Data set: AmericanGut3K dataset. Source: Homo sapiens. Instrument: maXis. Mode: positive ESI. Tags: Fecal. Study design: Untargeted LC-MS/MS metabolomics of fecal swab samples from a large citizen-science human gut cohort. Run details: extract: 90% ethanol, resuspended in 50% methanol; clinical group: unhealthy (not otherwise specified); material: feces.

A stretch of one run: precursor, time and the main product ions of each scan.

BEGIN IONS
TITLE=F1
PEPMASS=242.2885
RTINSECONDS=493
85.102 100
180.177 18
198.213 22
200.878 16
END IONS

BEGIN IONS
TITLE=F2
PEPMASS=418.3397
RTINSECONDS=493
87.047 7
143.069 7
147.115 9
191.187 8
309.978 7
311.294 100
311.810 7
312.304 26
312.927 8
328.147 7
END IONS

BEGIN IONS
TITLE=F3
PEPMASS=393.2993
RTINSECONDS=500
109.099 5
149.025 33
150.024 9
150.056 4
165.163 5
167.037 10
222.950 4
228.199 5
229.016 4
393.296 100
END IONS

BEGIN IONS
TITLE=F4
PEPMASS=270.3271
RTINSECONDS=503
80.060 79
121.903 79
123.114 79
213.182 100
227.250 61
END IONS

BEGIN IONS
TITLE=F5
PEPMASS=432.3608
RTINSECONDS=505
98.985 100
151.074 15
164.084 25
189.091 13
191.108 72
192.112 8
195.001 9
267.173 11
414.352 11
432.360 66
END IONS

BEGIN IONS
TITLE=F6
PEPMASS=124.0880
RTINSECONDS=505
83.059 6
124.087 100
END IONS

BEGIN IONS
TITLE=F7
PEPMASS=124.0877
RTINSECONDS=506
83.059 11
124.088 100
END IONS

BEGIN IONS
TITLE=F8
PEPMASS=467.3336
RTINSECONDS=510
141.083 5
178.112 6
239.161 6
246.154 5
421.353 8
424.005 5
446.384 6
465.382 5
465.819 5
467.334 100
END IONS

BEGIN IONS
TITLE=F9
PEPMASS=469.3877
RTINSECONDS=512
116.999 3
133.089 3
270.964 4
368.340 2
466.534 18
467.303 3
467.341 12
467.484 4
467.538 14
469.388 100
END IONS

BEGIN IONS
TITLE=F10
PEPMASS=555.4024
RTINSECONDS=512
85.101 61
86.057 85
145.101 69
173.105 54
173.154 54
201.121 100
228.206 56
243.135 61
282.281 90
553.877 56
END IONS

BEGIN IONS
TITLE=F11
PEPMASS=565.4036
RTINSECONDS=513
101.063 10
117.093 19
227.200 17
281.302 13
282.282 50
283.277 12
310.313 26
311.304 33
312.297 10
565.407 100
END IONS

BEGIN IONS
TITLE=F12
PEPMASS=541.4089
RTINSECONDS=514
87.043 9
186.121 5
268.274 6
283.287 17
300.310 8
380.745 6
414.278 5
538.542 12
539.396 15
541.408 100
END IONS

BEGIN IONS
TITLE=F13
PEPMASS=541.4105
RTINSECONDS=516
81.032 16
87.045 19
89.062 11
99.083 11
227.198 36
282.287 19
285.006 10
331.234 21
496.322 10
541.413 100
END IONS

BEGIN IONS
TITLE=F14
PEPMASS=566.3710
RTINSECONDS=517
89.060 6
117.093 5
227.202 28
282.282 10
283.282 4
309.325 7
310.311 6
311.296 5
327.341 7
566.373 100
END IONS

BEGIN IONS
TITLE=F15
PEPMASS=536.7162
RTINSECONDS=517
87.043 17
117.092 18
123.113 10
157.119 13
175.131 32
186.126 15
227.191 9
233.176 22
282.280 100
313.197 12
END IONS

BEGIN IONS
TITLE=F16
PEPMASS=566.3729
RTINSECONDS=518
99.081 4
227.199 12
263.198 4
282.277 14
299.295 6
301.207 7
310.312 12
311.312 5
563.922 5
566.377 100
END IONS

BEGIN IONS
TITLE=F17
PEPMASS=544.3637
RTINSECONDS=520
81.032 9
108.087 7
117.093 10
173.106 6
189.168 6
224.970 7
225.002 7
274.193 9
541.540 10
544.360 100
END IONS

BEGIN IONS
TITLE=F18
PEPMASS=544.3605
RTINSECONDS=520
81.030 17
117.094 17
175.133 19
215.144 28
221.855 17
227.198 70
408.268 14
425.236 13
436.923 15
544.362 100
END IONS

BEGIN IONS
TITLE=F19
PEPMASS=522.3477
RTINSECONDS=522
115.076 25
189.164 25
223.053 37
227.205 30
284.256 31
341.305 27
479.403 39
507.432 30
520.585 27
522.351 100
END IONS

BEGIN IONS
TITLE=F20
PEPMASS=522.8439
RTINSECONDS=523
150.058 34
171.134 28
181.961 27
190.901 100
199.174 27
227.201 54
433.051 28
483.471 31
520.582 32
522.842 30
END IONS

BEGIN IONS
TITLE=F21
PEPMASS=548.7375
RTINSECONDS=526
117.092 100
171.140 24
175.134 52
199.196 15
227.199 43
233.175 17
255.235 29
262.187 19
298.280 15
349.262 30
END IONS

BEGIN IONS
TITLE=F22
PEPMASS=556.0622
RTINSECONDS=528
81.033 12
117.092 28
157.107 10
175.135 25
215.145 16
233.177 8
244.164 8
273.193 8
553.406 100
554.413 25
END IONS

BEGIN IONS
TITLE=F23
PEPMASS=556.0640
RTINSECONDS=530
101.096 19
117.091 100
146.110 23
175.132 67
186.123 35
215.148 33
233.175 29
291.215 29
553.411 21
554.418 17
END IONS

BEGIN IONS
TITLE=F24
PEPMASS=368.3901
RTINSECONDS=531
128.109 6
172.176 7
200.201 15
228.238 5
242.208 7
283.034 5
285.020 8
349.319 5
350.320 9
368.387 100
END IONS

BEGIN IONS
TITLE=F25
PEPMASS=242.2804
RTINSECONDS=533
85.101 10
155.179 2
171.073 2
183.079 2
223.190 2
224.180 2
242.284 100
END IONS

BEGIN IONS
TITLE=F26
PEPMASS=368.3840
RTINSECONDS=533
90.977 6
109.099 7
117.093 7
131.069 8
167.029 6
183.190 7
310.304 6
350.332 7
366.377 10
368.389 100
END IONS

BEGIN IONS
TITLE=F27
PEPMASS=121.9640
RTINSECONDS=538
80.941 4
121.967 100
END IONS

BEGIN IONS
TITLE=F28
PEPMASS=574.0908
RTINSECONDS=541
117.093 61
157.099 24
175.133 100
186.125 42
201.999 14
215.142 38
233.177 37
273.187 12
447.301 22
571.346 16
END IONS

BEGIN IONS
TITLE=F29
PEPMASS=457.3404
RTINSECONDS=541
97.066 10
150.016 8
155.946 9
184.891 9
190.899 13
329.754 7
391.049 8
441.351 7
442.380 7
457.341 100
END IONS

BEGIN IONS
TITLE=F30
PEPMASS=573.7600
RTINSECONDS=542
81.032 40
99.080 26
115.076 34
117.091 100
175.136 44
186.123 32
215.150 46
233.182 41
255.157 22
571.416 21
END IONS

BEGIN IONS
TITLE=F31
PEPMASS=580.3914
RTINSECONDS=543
81.031 26
117.094 26
139.075 10
175.135 10
282.278 17
299.306 10
324.284 17
505.341 9
566.555 12
580.384 100
END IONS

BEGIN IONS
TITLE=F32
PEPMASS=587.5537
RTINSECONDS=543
81.029 10
117.093 19
302.208 11
465.380 10
475.188 10
548.548 14
549.549 11
566.550 13
584.430 10
587.550 100
END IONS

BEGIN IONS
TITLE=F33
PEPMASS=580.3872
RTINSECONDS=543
99.081 19
115.077 16
175.134 17
227.200 22
244.163 24
255.236 27
282.279 29
310.319 21
409.269 15
580.389 100
END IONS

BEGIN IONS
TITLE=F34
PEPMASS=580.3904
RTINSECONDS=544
81.032 13
89.059 10
117.092 13
186.126 15
215.142 11
227.206 13
282.281 13
324.291 10
564.545 10
580.388 100
END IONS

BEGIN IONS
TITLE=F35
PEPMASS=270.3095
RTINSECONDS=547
85.103 100
109.097 40
207.134 48
237.131 38
END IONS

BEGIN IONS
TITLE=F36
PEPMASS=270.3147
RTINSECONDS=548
85.102 8
156.012 4
245.965 4
252.192 3
254.080 2
270.314 100
END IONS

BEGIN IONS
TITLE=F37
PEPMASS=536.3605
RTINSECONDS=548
123.082 14
256.262 12
281.294 26
282.281 100
283.286 21
299.311 12
408.787 11
447.258 9
534.375 12
536.357 55
END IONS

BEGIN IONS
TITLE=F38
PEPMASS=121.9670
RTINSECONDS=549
103.951 7
121.966 100
END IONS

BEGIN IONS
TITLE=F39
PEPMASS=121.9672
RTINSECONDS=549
103.956 3
121.967 100
END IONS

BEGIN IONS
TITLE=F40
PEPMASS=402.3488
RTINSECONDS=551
121.067 6
123.044 5
136.054 8
137.060 35
138.066 12
140.156 6
177.092 27
191.107 9
192.114 6
402.349 100
END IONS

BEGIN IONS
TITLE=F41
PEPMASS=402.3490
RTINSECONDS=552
109.064 11
133.926 13
137.060 39
177.091 20
191.112 11
193.126 14
315.880 10
400.285 16
400.308 22
402.350 100
END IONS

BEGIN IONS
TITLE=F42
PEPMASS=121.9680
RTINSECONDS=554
90.938 5
103.956 3
106.067 5
108.947 3
121.966 100
END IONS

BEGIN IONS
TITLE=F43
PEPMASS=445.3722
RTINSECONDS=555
85.103 15
98.989 24
159.078 15
165.091 19
168.183 16
219.139 19
399.236 36
443.247 17
443.336 100
445.370 83
END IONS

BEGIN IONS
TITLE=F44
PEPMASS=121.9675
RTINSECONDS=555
90.048 7
121.968 100
END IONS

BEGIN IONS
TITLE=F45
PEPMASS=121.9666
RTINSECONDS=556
121.967 100
122.066 4
122.095 4
END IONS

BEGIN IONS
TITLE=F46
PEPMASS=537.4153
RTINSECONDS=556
89.062 9
97.970 11
198.911 11
281.287 12
282.281 99
283.279 29
299.312 23
355.064 12
535.267 9
537.418 100
END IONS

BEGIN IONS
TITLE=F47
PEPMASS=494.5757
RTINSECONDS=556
98.984 12
137.139 2
187.039 4
242.293 3
267.165 4
311.819 2
435.370 3
465.774 2
492.542 3
494.570 100
END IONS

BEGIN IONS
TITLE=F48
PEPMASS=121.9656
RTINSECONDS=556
98.957 8
121.966 100
END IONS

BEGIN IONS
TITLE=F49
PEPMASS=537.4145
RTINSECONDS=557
165.071 7
167.099 7
179.093 6
281.299 6
282.279 43
284.292 6
299.304 18
300.270 6
459.217 6
537.412 100
END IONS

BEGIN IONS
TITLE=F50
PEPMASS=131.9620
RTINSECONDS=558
86.098 8
98.945 9
111.024 8
121.918 11
121.966 100
123.963 8
131.963 66
END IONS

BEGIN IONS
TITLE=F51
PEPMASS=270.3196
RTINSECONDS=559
83.052 4
85.101 5
87.044 4
125.129 3
166.164 3
183.180 4
233.224 3
235.163 4
251.220 6
270.316 100
END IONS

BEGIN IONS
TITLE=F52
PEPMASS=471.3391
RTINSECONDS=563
92.051 51
97.101 60
177.079 66
177.110 47
268.010 87
303.135 100
426.328 72
468.270 70
469.435 57
469.484 57
END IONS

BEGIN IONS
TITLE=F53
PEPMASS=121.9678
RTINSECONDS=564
121.966 100
122.073 3
END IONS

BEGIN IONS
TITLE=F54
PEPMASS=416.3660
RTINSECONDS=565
132.043 8
150.069 16
151.076 100
152.084 24
177.090 15
184.212 7
191.106 15
192.107 8
205.125 10
416.368 92
END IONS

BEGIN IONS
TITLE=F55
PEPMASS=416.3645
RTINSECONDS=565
119.085 7
137.058 4
150.069 13
151.075 81
152.079 17
164.082 6
177.092 8
191.105 11
205.124 6
416.365 100
END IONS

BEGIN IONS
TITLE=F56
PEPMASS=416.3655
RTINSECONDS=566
80.950 7
119.085 7
150.068 11
151.076 75
152.081 17
161.059 5
164.083 5
177.094 11
191.108 19
416.364 100
END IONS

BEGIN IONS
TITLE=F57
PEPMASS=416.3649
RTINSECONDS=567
119.086 17
135.079 19
150.067 25
151.076 100
152.079 26
177.091 15
191.114 19
359.292 12
413.332 15
416.362 48
END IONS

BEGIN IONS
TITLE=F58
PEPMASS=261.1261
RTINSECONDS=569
259.277 100
END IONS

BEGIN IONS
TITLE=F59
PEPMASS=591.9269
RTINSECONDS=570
117.090 80
205.126 77
227.199 94
310.303 100
311.313 84
588.884 75
589.388 91
589.420 92
589.529 72
589.578 73
END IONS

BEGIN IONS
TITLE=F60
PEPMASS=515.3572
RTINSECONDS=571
84.046 7
153.005 7
171.146 7
216.177 7
283.272 7
284.290 7
489.803 10
513.362 7
513.514 10
515.354 100
END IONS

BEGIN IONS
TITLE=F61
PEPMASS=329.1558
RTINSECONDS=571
90.974 11
151.143 6
158.966 7
207.125 7
299.147 6
327.358 8
329.158 100
END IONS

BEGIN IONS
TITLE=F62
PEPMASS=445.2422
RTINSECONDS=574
167.031 7
167.053 6
232.091 5
341.191 4
359.027 6
391.162 5
399.234 8
443.293 19
443.343 28
445.242 100
END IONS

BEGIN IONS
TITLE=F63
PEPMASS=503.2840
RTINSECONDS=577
198.098 5
433.007 6
457.283 12
461.023 5
484.246 5
489.478 4
500.368 5
501.348 9
501.404 5
503.283 100
END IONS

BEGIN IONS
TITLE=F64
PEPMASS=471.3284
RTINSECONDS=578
82.941 7
124.120 7
162.911 6
239.163 7
300.207 7
353.138 9
365.189 7
427.405 6
469.304 10
471.333 100
END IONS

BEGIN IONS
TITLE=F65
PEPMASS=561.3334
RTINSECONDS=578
253.183 9
282.278 6
293.247 6
310.309 9
330.861 6
516.322 8
527.407 7
559.382 100
559.513 22
561.326 99
END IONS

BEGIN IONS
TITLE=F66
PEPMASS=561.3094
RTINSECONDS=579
124.087 7
142.956 5
194.161 6
310.306 18
344.150 6
515.295 13
522.316 6
548.246 6
559.382 100
559.513 17
END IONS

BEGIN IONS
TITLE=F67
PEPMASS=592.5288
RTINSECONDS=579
117.000 12
310.301 22
311.300 13
588.875 13
589.351 12
589.392 12
589.446 17
590.367 13
590.410 14
592.527 100
END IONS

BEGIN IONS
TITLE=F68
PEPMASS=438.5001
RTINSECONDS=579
80.059 7
80.976 9
98.984 98
203.124 6
319.189 6
379.254 5
386.932 7
406.366 7
423.324 5
438.504 100
END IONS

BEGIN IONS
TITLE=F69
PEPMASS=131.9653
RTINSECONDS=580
86.099 11
115.074 4
121.966 100
122.969 10
123.965 7
131.963 64
END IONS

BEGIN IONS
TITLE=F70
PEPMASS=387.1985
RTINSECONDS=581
190.117 11
269.106 9
312.299 15
316.136 7
341.197 27
343.046 9
352.276 7
385.257 48
385.298 19
387.202 100
END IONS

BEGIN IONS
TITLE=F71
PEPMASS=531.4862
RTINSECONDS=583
287.300 5
341.185 4
451.027 6
469.245 4
528.556 5
529.122 7
529.301 4
529.324 5
529.464 6
531.484 100
END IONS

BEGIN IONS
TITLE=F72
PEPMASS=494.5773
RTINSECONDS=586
87.044 100
90.976 45
133.100 45
267.169 89
269.287 44
337.368 72
367.813 52
408.947 75
489.012 56
492.550 47
END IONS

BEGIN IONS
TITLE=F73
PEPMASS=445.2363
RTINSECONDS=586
127.150 5
168.036 6
169.044 4
207.140 4
236.170 5
275.088 5
387.170 5
399.233 21
443.330 28
445.237 100
END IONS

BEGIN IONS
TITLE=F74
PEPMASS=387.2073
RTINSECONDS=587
215.184 16
261.101 18
341.172 14
341.198 28
342.194 9
368.398 15
385.258 100
END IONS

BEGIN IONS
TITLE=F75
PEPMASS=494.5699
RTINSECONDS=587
98.983 6
158.967 4
258.016 4
282.866 3
318.105 3
320.162 3
333.217 2
491.545 3
492.235 3
494.565 100
END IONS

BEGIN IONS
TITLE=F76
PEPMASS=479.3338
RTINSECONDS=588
98.984 80
127.149 50
130.064 50
133.089 50
151.096 41
177.130 57
178.131 39
223.079 57
244.082 50
435.361 100
END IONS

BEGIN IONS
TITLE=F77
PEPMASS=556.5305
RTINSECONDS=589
212.165 32
266.282 53
284.291 43
509.509 58
538.518 89
539.528 45
553.359 43
554.369 58
554.436 92
556.523 100
END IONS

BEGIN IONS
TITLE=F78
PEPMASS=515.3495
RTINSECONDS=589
100.084 6
203.827 7
283.260 7
307.718 8
401.218 6
451.446 8
456.008 6
471.315 7
512.507 7
515.350 100
END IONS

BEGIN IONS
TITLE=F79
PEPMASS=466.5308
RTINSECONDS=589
89.061 6
191.184 5
242.287 5
270.309 6
351.751 7
421.346 6
423.021 6
423.273 5
464.524 6
466.534 100
END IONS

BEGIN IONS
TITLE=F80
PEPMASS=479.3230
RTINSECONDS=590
90.978 9
98.984 21
125.130 11
175.032 8
201.046 11
229.008 10
311.125 7
435.263 8
476.292 7
479.321 100
END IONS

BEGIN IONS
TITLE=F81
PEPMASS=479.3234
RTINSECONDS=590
98.983 28
124.938 10
227.211 9
311.136 15
343.213 7
435.320 7
435.353 7
436.377 7
449.130 7
479.327 100
END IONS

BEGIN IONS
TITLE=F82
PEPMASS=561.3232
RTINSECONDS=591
279.231 7
310.309 10
483.464 7
515.317 9
520.267 8
521.271 9
558.372 6
559.381 100
559.518 14
561.324 86
END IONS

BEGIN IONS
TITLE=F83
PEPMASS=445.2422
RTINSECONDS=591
176.069 8
319.040 6
342.203 5
357.186 10
397.892 6
399.240 7
400.235 11
443.253 9
443.310 20
445.239 100
END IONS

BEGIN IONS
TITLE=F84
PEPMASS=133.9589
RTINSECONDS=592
121.962 8
123.963 100
133.958 50
END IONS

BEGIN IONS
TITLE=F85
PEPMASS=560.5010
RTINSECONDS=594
310.315 15
349.255 8
381.126 10
493.425 11
515.312 25
516.336 9
557.355 9
557.426 19
558.814 11
560.500 100
END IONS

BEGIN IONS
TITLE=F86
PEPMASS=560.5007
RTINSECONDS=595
88.046 10
441.791 9
459.031 9
469.309 11
515.316 7
519.250 8
542.960 8
549.321 7
558.369 8
560.499 100
END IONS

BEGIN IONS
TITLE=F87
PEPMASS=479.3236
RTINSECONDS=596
98.985 16
124.940 5
133.085 7
300.985 7
311.132 7
393.214 5
415.009 5
443.791 5
477.440 6
479.321 100
END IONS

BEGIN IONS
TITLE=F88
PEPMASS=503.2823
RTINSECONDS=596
162.010 4
168.081 4
198.075 3
275.065 3
434.335 4
457.292 4
500.438 3
501.318 10
501.374 19
503.282 100
END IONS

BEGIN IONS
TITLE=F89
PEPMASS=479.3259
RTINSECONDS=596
108.979 6
124.940 21
308.271 7
312.988 5
354.218 7
411.875 6
418.996 5
419.266 7
477.305 18
479.323 100
END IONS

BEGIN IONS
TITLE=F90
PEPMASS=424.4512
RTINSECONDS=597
135.115 5
195.127 6
200.203 15
216.922 5
218.154 5
218.914 5
309.136 5
405.270 5
422.245 5
424.449 100
END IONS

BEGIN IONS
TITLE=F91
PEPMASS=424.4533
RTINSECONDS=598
90.976 4
133.163 4
149.136 4
182.191 4
190.978 4
200.189 4
379.314 5
380.311 4
422.224 4
424.449 100
END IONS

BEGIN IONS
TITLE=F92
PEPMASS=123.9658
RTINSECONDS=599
98.951 6
123.964 100
END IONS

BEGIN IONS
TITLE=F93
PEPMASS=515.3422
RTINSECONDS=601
186.126 81
216.940 100
227.978 100
256.262 81
387.988 93
463.738 81
469.334 81
489.795 89
497.389 85
512.500 96
END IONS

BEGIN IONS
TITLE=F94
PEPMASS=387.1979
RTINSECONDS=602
80.948 4
164.926 2
216.926 6
251.094 5
251.129 3
321.168 3
341.191 8
385.258 9
385.291 13
387.200 100
END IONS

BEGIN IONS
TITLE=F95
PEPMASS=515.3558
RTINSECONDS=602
181.101 5
283.263 8
290.993 5
377.005 6
388.136 5
411.252 5
469.307 7
512.379 7
512.511 11
515.356 100
END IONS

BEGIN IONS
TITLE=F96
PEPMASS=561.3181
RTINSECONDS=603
184.074 6
264.264 14
282.277 6
457.278 11
515.314 7
546.526 13
559.278 9
559.383 95
559.525 57
561.323 100
END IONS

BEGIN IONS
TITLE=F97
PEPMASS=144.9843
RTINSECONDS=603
103.957 2
121.967 100
123.965 3
131.962 34
144.983 39
END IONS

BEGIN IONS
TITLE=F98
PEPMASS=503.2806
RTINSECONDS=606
198.020 4
205.130 4
227.090 4
334.216 3
338.014 4
434.367 5
457.278 15
501.315 5
501.346 6
503.283 100
END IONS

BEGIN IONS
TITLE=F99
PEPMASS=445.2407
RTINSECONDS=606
170.078 4
238.949 3
273.250 3
326.942 4
341.195 5
398.879 3
399.235 5
400.982 3
443.322 20
445.242 100
END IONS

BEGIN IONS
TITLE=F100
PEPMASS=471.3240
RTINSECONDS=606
135.117 31
268.961 39
286.839 40
326.295 37
331.006 31
402.913 39
468.547 100
469.229 43
469.320 69
469.415 34
END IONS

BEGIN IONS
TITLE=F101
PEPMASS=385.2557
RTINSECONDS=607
107.936 12
126.058 15
142.125 15
327.239 15
341.190 26
341.984 14
367.329 14
383.274 100
383.346 15
385.251 48
END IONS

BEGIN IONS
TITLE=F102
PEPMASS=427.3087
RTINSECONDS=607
90.979 38
163.108 45
166.093 43
219.141 38
223.125 45
290.301 40
383.174 42
425.184 48
425.304 100
425.339 38
END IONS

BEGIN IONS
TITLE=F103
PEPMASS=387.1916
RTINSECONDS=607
91.055 17
196.979 14
227.053 13
241.074 14
331.117 22
331.164 13
341.194 56
368.283 20
385.253 76
385.294 100
END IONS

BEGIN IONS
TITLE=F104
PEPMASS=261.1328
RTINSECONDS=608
91.983 7
240.745 11
242.992 7
243.095 8
245.150 7
261.133 100
END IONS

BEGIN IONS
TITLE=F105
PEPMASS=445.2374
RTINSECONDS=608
140.043 5
226.954 5
308.115 4
321.235 4
358.313 4
399.251 10
426.253 4
443.286 23
443.326 21
445.240 100
END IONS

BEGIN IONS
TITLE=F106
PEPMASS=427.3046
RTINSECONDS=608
159.116 9
166.090 7
176.115 6
290.964 6
361.221 7
380.310 6
425.231 7
425.284 10
425.334 6
427.306 100
END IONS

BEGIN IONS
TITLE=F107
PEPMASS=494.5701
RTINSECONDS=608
133.100 2
139.114 3
165.093 3
225.189 3
242.285 4
270.324 3
438.511 6
491.310 3
492.558 5
494.567 100
END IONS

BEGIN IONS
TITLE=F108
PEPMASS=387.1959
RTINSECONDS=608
126.034 6
162.997 3
189.085 8
280.300 4
283.153 9
341.198 13
384.213 4
385.219 9
385.253 28
387.201 100
END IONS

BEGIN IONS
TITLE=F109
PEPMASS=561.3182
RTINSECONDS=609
162.999 5
281.288 5
457.276 13
480.996 5
513.340 7
515.326 5
520.268 5
559.378 82
559.519 29
561.325 100
END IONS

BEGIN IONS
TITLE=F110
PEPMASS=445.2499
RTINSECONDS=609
247.135 29
270.721 34
283.149 32
341.201 61
369.219 30
375.229 32
399.237 78
443.111 47
443.294 100
443.341 75
END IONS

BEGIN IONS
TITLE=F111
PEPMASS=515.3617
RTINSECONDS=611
301.026 9
383.263 5
408.176 5
444.957 5
461.269 6
470.314 5
502.031 8
509.332 5
512.497 13
515.357 100
END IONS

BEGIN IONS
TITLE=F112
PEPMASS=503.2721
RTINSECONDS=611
160.115 50
198.081 44
200.068 29
203.141 50
299.056 37
311.266 25
370.344 47
399.235 44
457.278 100
501.338 43
END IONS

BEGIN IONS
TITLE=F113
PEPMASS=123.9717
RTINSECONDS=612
110.946 100
121.953 62
END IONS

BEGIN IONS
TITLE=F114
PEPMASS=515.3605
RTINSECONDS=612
124.113 3
158.948 4
199.167 3
299.069 4
382.052 3
445.144 3
457.818 4
467.344 4
512.496 6
515.354 100
END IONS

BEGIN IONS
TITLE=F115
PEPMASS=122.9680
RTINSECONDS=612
91.089 87
103.956 83
105.071 87
105.955 100
122.967 87
END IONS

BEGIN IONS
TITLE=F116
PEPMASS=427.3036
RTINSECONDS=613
149.096 6
149.134 5
197.050 5
257.302 8
318.998 8
357.261 6
383.251 6
409.810 9
424.484 6
427.307 100
END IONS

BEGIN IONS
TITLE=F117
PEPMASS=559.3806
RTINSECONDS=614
140.069 7
153.166 7
228.096 5
419.198 6
515.320 22
516.315 14
519.270 6
556.437 5
557.390 7
559.383 100
END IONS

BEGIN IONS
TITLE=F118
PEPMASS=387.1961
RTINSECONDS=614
204.965 8
251.172 6
255.086 5
283.156 8
341.143 9
341.199 8
385.221 7
385.258 31
385.296 20
387.199 100
END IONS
